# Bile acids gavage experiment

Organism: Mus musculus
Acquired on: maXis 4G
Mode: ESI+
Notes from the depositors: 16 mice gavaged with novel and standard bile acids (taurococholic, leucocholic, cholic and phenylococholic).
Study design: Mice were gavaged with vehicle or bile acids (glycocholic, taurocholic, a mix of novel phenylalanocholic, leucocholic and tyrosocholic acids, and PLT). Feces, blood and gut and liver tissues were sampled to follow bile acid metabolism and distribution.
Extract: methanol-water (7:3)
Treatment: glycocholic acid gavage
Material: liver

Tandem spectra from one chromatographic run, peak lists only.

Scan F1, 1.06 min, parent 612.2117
strong (>30%): 292.1154 310.1267
medium (5-30%): 166.0864 264.1181 311.1307 328.1350
weak (<5%): 120.0837 153.0396 178.0929

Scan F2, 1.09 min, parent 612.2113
strong (>30%): 310.1258
medium (5-30%): 166.0857 167.0873 178.0829 231.0310 245.1154 246.1165 264.1249 292.1248 293.1207 311.0888 311.1288 328.1335 350.1096

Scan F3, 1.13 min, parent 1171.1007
strong (>30%): 250.0919
medium (5-30%): 136.0619 251.0954 307.0599 310.1282 328.1358 350.1221
weak (<5%): 490.1919

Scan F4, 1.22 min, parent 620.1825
strong (>30%): 475.9936 477.9839 540.0065
medium (5-30%): 248.9775 267.9364 331.9468 353.9539 393.9648 413.9756 415.9727 455.9817 457.9753 541.0099 558.0175

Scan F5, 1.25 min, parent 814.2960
strong (>30%): 310.1272 472.1777
medium (5-30%): 145.0500 163.0550 166.0856 244.0977 264.1187 292.1219 311.1300 473.1792 634.2360 796.3073
weak (<5%): 274.1031 454.1651

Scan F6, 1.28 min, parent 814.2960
strong (>30%): 310.1280
medium (5-30%): 145.0481 166.0848 264.1290 274.0980 292.1143 311.1219 328.1397 472.1822 473.1809
weak (<5%): 242.0979 244.0945

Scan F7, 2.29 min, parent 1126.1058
strong (>30%): 188.0692 205.0969
medium (5-30%): 146.0585 189.0755 206.0999 294.1549 702.2609 922.0115
weak (<5%): 186.0840

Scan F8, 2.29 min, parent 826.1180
strong (>30%): 188.0700 622.0267
medium (5-30%): 180.0840 189.0723 205.0985 567.1166 623.0342
weak (<5%): 621.9639

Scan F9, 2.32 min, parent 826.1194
strong (>30%): 188.0685 205.0952 622.0304
medium (5-30%): 146.0589 189.0720 464.1041 623.0279
weak (<5%): 188.0191 294.0713 421.0587

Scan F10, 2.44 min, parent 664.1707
strong (>30%): 293.0969 437.1490 566.1932
medium (5-30%): 177.0325 184.0983 231.0423 259.1088 261.1236 438.1525 439.1426 535.1276 567.1958 568.1918 664.1667

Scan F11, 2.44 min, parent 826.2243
strong (>30%): 238.0686 274.0883 437.1488 503.1624 535.1254 622.0294 742.1879 772.1904 773.1924 808.2131
medium (5-30%): 259.1082 357.0881 536.1337 826.2183

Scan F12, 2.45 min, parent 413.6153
strong (>30%): 127.0384 130.0512 142.0844 175.1182 208.0578 259.1064 261.1262 293.0953 334.1204
medium (5-30%): 110.0685 213.1241 238.0675 243.0404 292.0877

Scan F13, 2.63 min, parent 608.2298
strong (>30%): 136.0627 166.0720 299.1210 305.1113 317.1325 456.1578
medium (5-30%): 140.0741 180.0876 300.1296 318.1320 341.1436 389.1296 425.1566 443.1756

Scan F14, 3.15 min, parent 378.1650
strong (>30%): 172.0856 243.0870
medium (5-30%): 173.0887 198.0625 200.0780 216.0769 217.0815 244.0886
weak (<5%): 359.1359

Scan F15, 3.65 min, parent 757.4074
strong (>30%): 284.1592 383.2275
medium (5-30%): 185.0918 213.1579 215.1349 243.1331 244.0936 256.1657 262.1002 285.1595 375.1921 384.2295 496.3098 497.3243

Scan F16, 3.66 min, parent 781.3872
strong (>30%): 779.3911
medium (5-30%): 224.0983 226.1634 243.1267 329.1520 348.0810 360.1970 470.1955 618.3510 712.3436 771.8810 778.8219 778.9115 781.3815

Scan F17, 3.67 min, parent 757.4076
strong (>30%): 284.1595 383.2282
medium (5-30%): 185.0904 213.1588 215.1359 243.1316 256.1640 262.1027 285.1618 342.2023 375.1934 384.2255 496.3051 497.3159

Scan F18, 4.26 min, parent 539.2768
strong (>30%): 148.0030
medium (5-30%): 149.0034 150.0003 161.1301 324.1292 377.2384 395.2520 412.2746 413.2634 484.2517 502.2610 503.2553 520.2580 521.2842

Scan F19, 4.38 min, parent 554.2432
strong (>30%): 148.0048 536.2294 537.2277 554.2448
medium (5-30%): 126.0196 174.1301 213.1624 288.1419 462.2738 480.2766 500.2101 502.2612 518.2208 538.2642

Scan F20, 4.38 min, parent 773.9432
strong (>30%): 480.2769
medium (5-30%): 126.0243 462.2632 481.2751 482.2754 498.2849 499.2948 516.2954
weak (<5%): 355.2551

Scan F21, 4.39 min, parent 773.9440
strong (>30%): 480.2774 481.2743
medium (5-30%): 126.0249 355.2557 460.2436 462.2681 482.2708 483.2710 498.2848 499.2880 516.3024
weak (<5%): 514.2889 538.2772 560.2475

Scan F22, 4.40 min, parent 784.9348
strong (>30%): 480.2760
medium (5-30%): 129.0926 300.1389 462.2643 463.2601 481.2766 482.2701 496.2735 498.2851 499.2890 516.3046 533.3218 538.2730 539.2717

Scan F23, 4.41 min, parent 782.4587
strong (>30%): 480.2736
medium (5-30%): 201.1233 213.1236 439.2856 462.2591 463.2625 481.2778 498.2850 515.3106 516.3003 517.3098 533.3419 538.2782 555.2522

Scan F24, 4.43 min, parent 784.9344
strong (>30%): 480.2759 481.2787
medium (5-30%): 126.0211 135.0035 159.0779 462.2643 463.2668 464.2720 480.2197 482.2760 498.2901 516.2926 538.2907 539.3001

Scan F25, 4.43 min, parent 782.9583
strong (>30%): 480.2780
medium (5-30%): 337.2520 462.2657 481.2784 482.2769 498.2886 499.3032 502.2635 514.2778 516.2950 517.3049 538.2783 539.2846
weak (<5%): 135.0027

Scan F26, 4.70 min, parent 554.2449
strong (>30%): 148.0031 413.2656 554.2448
medium (5-30%): 395.2531 396.2586 462.2723 484.2513 502.2570 503.2675 518.2266 520.2676 536.2406 538.2829
weak (<5%): 519.2181

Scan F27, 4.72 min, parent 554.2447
strong (>30%): 148.0039 554.2453
medium (5-30%): 337.2521 395.2496 396.2570 413.2612 484.2470 502.2575 518.2198 520.2650 536.2305 538.2482 538.2797
weak (<5%): 521.2668

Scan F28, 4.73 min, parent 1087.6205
strong (>30%): 538.2737 1053.5636
medium (5-30%): 337.2505 462.2656 480.2751 498.2780 516.2971 517.3040 539.2791 551.1929 1032.5980 1051.5220 1054.5730 1070.5432

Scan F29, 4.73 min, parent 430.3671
strong (>30%): 430.3629
medium (5-30%): 79.0547 81.0701 95.0868 107.0861 108.0875 133.0995 186.1325 208.1980 248.2331 260.2009 261.2001 276.2383 412.3628

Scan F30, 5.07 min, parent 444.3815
strong (>30%): 444.3830
medium (5-30%): 159.1134 165.0845 183.1214 196.1774 199.1462 222.2245 247.0474 248.2362 251.9883 260.2001 262.2180 272.2323 426.3788

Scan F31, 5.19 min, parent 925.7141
strong (>30%): 922.0098 923.0203
medium (5-30%): 136.0784 159.0912 924.0125
weak (<5%): 121.0852

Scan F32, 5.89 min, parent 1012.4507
strong (>30%): 385.2738 604.2979
medium (5-30%): 135.0044 220.0401 250.0498 268.0575 286.0681 304.0776 316.0779 386.2718 592.1641 605.3057 652.3168 832.3932

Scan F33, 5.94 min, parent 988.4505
strong (>30%): 580.3007 581.3056
medium (5-30%): 135.0062 152.0687 188.0902 361.2756 502.2915 512.1935 562.2769 610.3139 611.3182 628.3220 629.3263 646.3331

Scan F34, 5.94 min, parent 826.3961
strong (>30%): 361.2722 362.2778
medium (5-30%): 91.0555 184.0772 220.0308 268.0564 286.0660 350.1404 352.0814 412.0976 430.1174 448.1194 580.2932 790.3630

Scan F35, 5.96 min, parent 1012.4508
strong (>30%): 604.3021
medium (5-30%): 152.0722 220.0386 385.2741 526.2990 586.2925 605.3038 606.3105 634.3136 652.3203 653.3273 688.3432 814.3756 1012.4374

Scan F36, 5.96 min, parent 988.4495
strong (>30%): 580.3033
medium (5-30%): 140.0687 152.0740 220.0382 361.2683 502.2963 581.3030 582.2896 610.3137 611.2115 611.2981 628.3306 646.3329 988.4594

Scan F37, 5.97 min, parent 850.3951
strong (>30%): 220.0366 385.2724
medium (5-30%): 188.0965 268.0563 350.1363 386.2809 412.0997 430.1156 448.1182 488.1140 604.3042 605.2968 736.3497 814.3793

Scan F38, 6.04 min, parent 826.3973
strong (>30%): 361.2719 580.2994 581.3058
medium (5-30%): 152.0705 188.0932 220.0388 350.1391 362.2721 437.1924 562.2831 610.3132 628.3283 790.3799 808.3970

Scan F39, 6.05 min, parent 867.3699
strong (>30%): 453.1630
medium (5-30%): 142.0717 146.9798 159.0909 311.2524 314.9934 437.1938 438.1978 454.1652 455.1596
weak (<5%): 129.0997 195.0933 485.2057 490.2963

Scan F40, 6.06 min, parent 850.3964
strong (>30%): 437.1908 604.3058
medium (5-30%): 152.0703 220.0340 350.1446 385.2711 438.1950 439.2032 586.2891 605.3009 634.3234 652.3265 814.3746 832.3852

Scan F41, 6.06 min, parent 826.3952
strong (>30%): 152.0676 361.2715 580.3044 581.3029
medium (5-30%): 140.0700 170.0791 220.0332 362.2756 368.1493 562.2990 610.3163 628.3209 790.3801 826.4028

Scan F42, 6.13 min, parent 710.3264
strong (>30%): 206.0155 290.0403 326.0599 505.2267
medium (5-30%): 104.1093 164.0081 228.0791 308.0448 327.0640 385.2728 407.2553 546.2654 708.3023 710.3215

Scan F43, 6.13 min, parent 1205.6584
strong (>30%): 518.3207 542.3215 543.3244
medium (5-30%): 104.1074 184.0695 516.2989 519.3193 520.3328 540.3070 541.3043 544.3320 564.3054 565.3026 664.3560

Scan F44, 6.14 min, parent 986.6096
strong (>30%): 564.3005 565.3083
medium (5-30%): 104.1083 105.1091 184.0739 256.0794 435.0532 505.2357 506.2438 540.3047 564.2495 566.3076 567.3052 588.2903

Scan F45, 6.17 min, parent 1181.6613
strong (>30%): 494.3221 495.3275 516.3033
medium (5-30%): 104.1084 184.0766 476.3071 496.3409 517.3055 518.3116 519.3256 540.3077 686.3242
weak (<5%): 520.3378 564.2965

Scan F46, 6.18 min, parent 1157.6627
strong (>30%): 494.3211
medium (5-30%): 495.3221 496.3294 516.3051
weak (<5%): 184.0736 518.3207

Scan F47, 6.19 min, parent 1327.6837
strong (>30%): 664.3434
medium (5-30%): 516.3008 628.3265 640.3442 646.3261 662.3233 664.2662 665.3462 666.3548 686.3279 688.3443
weak (<5%): 687.3201

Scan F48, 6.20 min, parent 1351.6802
strong (>30%): 664.3454 665.3509 686.3296 688.3453 689.3450
medium (5-30%): 516.3059 646.3359 652.3200 666.3558 687.3271 690.3545 710.3237 1349.6997 1351.6904

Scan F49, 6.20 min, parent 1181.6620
strong (>30%): 494.3220 495.3247 516.3047
medium (5-30%): 496.3212 517.3076 518.3241

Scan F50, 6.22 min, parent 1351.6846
strong (>30%): 664.3426 665.3480 686.3267 688.3442 689.3448
medium (5-30%): 604.3120 628.3269 646.3387 653.3297 666.3498 670.3410 687.3309 690.3434 710.3218

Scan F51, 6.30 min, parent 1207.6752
strong (>30%): 184.0728 520.3367 521.3409
medium (5-30%): 542.3181 543.3233 544.3358 545.3484
weak (<5%): 522.3458

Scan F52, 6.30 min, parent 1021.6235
strong (>30%): 184.0722 520.3367 521.3411
medium (5-30%): 185.0748 542.3161
weak (<5%): 104.1061 522.3398

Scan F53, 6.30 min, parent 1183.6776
strong (>30%): 184.0728 520.3391
medium (5-30%): 521.3442 522.3403 542.3202 544.3410 568.3345

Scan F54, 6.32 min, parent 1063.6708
strong (>30%): 184.0729 520.3395 542.3211 544.3387 1063.6735
medium (5-30%): 185.0778 483.2478 521.3424 543.3240 545.3433 546.3462 1061.6575
weak (<5%): 522.3471

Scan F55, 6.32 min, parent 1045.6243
strong (>30%): 184.0724 520.3387 544.3394
medium (5-30%): 185.0765 521.3429 522.3451 542.3154 543.3221 545.3429 568.3337 569.3356
weak (<5%): 566.3270

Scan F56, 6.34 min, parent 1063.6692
strong (>30%): 184.0730 520.3376 544.3377
medium (5-30%): 185.0733 521.3416 542.3193 545.3412 566.3201 590.3202 1061.6492 1063.6707
weak (<5%): 568.3337

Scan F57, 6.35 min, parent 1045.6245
strong (>30%): 184.0732 520.3364 544.3381 545.3430
medium (5-30%): 185.0788 521.3390 542.3207 566.3237 568.3369 569.3422

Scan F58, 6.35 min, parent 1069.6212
strong (>30%): 184.0729 544.3370 568.3374 569.3408
medium (5-30%): 185.0747 520.3368 521.3428 542.3163 545.3383 566.3182 570.3473
weak (<5%): 590.3141

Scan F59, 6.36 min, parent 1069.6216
strong (>30%): 184.0723 520.3395 542.3230 544.3389 545.3420 568.3389 569.3402
medium (5-30%): 104.1066 521.3446 543.3267 546.3445 566.3253 570.3495 1065.6844

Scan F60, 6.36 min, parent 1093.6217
strong (>30%): 184.0722 520.3389 568.3383 569.3450
medium (5-30%): 104.1057 185.0764 521.3425 522.3474 542.3229 543.3227 566.3241 570.3438 590.3223 1089.6760

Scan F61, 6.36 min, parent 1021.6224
strong (>30%): 520.3384
medium (5-30%): 184.0716 521.3416
weak (<5%): 522.3448 542.3221 544.3421

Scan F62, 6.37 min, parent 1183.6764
strong (>30%): 520.3386 568.3397
medium (5-30%): 184.0727 521.3394 542.3179 566.3210 568.2792 569.3436 570.3408
weak (<5%): 544.3414

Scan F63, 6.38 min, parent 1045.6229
strong (>30%): 520.3366 521.3404 544.3366
medium (5-30%): 104.1071 184.0726 522.3429 542.3209 545.3415 568.3365
weak (<5%): 1041.6780

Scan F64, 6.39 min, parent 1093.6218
strong (>30%): 568.3378 569.3392
medium (5-30%): 104.1075 184.0738 520.3351 521.3415 522.3442 544.3356 545.3409 566.3190 570.3423 590.3204 1088.6697 1089.6747

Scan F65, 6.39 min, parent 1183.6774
strong (>30%): 568.3383 569.3398
medium (5-30%): 104.1065 520.3363 544.3398 566.3135 570.3402
weak (<5%): 184.0661 567.3197

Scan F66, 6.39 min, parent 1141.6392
strong (>30%): 520.3362 521.3363 568.3377 569.3376
medium (5-30%): 104.1082 184.0714 522.3430 542.3172 544.3336 570.3392 571.3455 590.3268 616.3353 1137.6661

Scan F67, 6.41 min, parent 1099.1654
strong (>30%): 520.3363 542.3184 544.3318 566.3205 568.3375 569.3413 590.3193 1087.6766
medium (5-30%): 104.1080 521.3407 545.3430 570.3438 591.3271 1061.6453

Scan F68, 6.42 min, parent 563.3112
strong (>30%): 104.1081 507.2437
medium (5-30%): 184.0719 508.2488

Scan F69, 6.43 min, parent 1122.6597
strong (>30%): 542.3229 566.3201 568.3367 590.3174
medium (5-30%): 104.1099 502.3032 544.3375 567.3054 569.3385 591.3280 1087.6676 1110.6539 1111.6681 1112.6768

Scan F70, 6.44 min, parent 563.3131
strong (>30%): 104.1072 507.2467
medium (5-30%): 146.9807 184.0722 508.2509

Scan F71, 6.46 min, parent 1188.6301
strong (>30%): 566.3256 568.3354
medium (5-30%): 104.1093 385.2715 542.3287 544.3312 567.3201 568.2672 569.3404 570.2780 570.3419 571.2795 590.3174
weak (<5%): 520.3313

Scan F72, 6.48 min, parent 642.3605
strong (>30%): 188.0918 283.0170 339.2878
medium (5-30%): 152.0712 220.0388 265.0056 340.2914 361.2701 362.2767 481.2323 540.3110 558.3151 559.3217 606.3295

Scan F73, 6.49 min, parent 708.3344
strong (>30%): 166.0499 196.0585 214.0689 361.2696
medium (5-30%): 93.0332 120.0427 122.0513 152.0693 167.0530 184.0727 215.0665 232.0835 362.2756 625.2980

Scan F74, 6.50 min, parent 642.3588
strong (>30%): 188.0907 283.0174 339.2874
medium (5-30%): 122.0611 140.0715 152.0699 206.1007 220.0365 294.0728 340.2913 361.2749 540.3112 558.3170 559.3189

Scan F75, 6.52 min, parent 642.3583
strong (>30%): 188.0910 339.2868
medium (5-30%): 122.0619 140.0705 152.0705 206.1007 220.0364 283.0170 294.0714 340.2921 361.2697 540.3058 558.3177 559.3224

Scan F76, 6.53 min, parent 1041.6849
strong (>30%): 184.0720 496.3322 518.3206 546.3603
medium (5-30%): 104.1091 497.3330 520.3405 542.3190 544.3384 547.3628 568.3325 590.3160 1039.6847 1041.6877

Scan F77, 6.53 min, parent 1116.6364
strong (>30%): 184.0741 496.3370 497.3429 546.3575 568.3374 569.3376 570.3459
medium (5-30%): 104.1081 518.3135 544.3353 547.3584 571.3500 664.3348 1114.6786

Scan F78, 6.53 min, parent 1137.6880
strong (>30%): 184.0715 496.3357 518.3220 568.3351
medium (5-30%): 497.3376 519.3320 520.3410 566.3232 569.3452 570.3436 590.3140 591.3269 592.3355 686.3165

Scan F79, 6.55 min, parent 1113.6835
strong (>30%): 184.0735 496.3372 546.3521 568.3395
medium (5-30%): 104.1073 497.3462 509.2603 518.3141 519.3232 547.3527 569.3394 570.3521 571.3571 1113.6799

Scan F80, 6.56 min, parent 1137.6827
strong (>30%): 496.3369 497.3424 518.3197
medium (5-30%): 104.1076 184.0721 385.2687 459.2398 498.3384 519.3223 520.3299 568.3387 570.2732 570.3517 571.3658

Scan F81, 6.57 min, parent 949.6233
strong (>30%): 496.3367
medium (5-30%): 104.1087 184.0736 497.3394 498.3414
weak (<5%): 518.3181

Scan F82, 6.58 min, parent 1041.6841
strong (>30%): 496.3389 546.3542
medium (5-30%): 104.1074 184.0720 497.3408 518.3213 519.3203 544.3356 547.3615 1041.6895
weak (<5%): 498.3475

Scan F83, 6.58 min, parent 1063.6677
strong (>30%): 496.3392 518.3209
medium (5-30%): 104.1075 184.0734 497.3398 519.3218 568.3349 569.3398 570.3542 1063.6648
weak (<5%): 459.2498 520.3292

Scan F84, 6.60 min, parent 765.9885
strong (>30%): 518.3179 519.3196
medium (5-30%): 104.1084 459.2444 460.2462
weak (<5%): 496.3495 520.3284

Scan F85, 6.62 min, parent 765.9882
strong (>30%): 518.3152 519.3224
medium (5-30%): 104.1064 459.2420 496.3399
weak (<5%): 520.3192

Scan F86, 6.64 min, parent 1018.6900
strong (>30%): 184.0725 496.3344 518.3195 519.3210 522.3532
medium (5-30%): 104.1083 459.2502 497.3414 498.3435 520.3276 523.3580 1014.6533 1015.6512 1018.6849

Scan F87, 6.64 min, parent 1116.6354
strong (>30%): 496.3383
medium (5-30%): 104.1077 184.0741 497.3422 498.3447 518.3215 546.3490
weak (<5%): 568.3348

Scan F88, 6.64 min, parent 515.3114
strong (>30%): 104.1079 459.2455
medium (5-30%): 146.9822 460.2486
weak (<5%): 313.2724

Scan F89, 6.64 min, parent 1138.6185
strong (>30%): 518.3190
medium (5-30%): 104.1082 184.0728 459.2481 496.3364 519.3286 522.3504 568.3343
weak (<5%): 497.3349 544.3324

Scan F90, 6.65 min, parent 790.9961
strong (>30%): 518.3173 519.3254 544.3453
medium (5-30%): 104.1115 140.0706 184.0714 459.2404 485.2655 496.3313 520.3427 522.3547 545.3553 568.3351 569.3337

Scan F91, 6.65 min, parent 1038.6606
strong (>30%): 496.3352 518.3213 544.3400
medium (5-30%): 104.1060 184.0745 497.3475 518.2278 519.3284 522.3597 545.3423 546.3477 568.3254 569.3412 991.7086
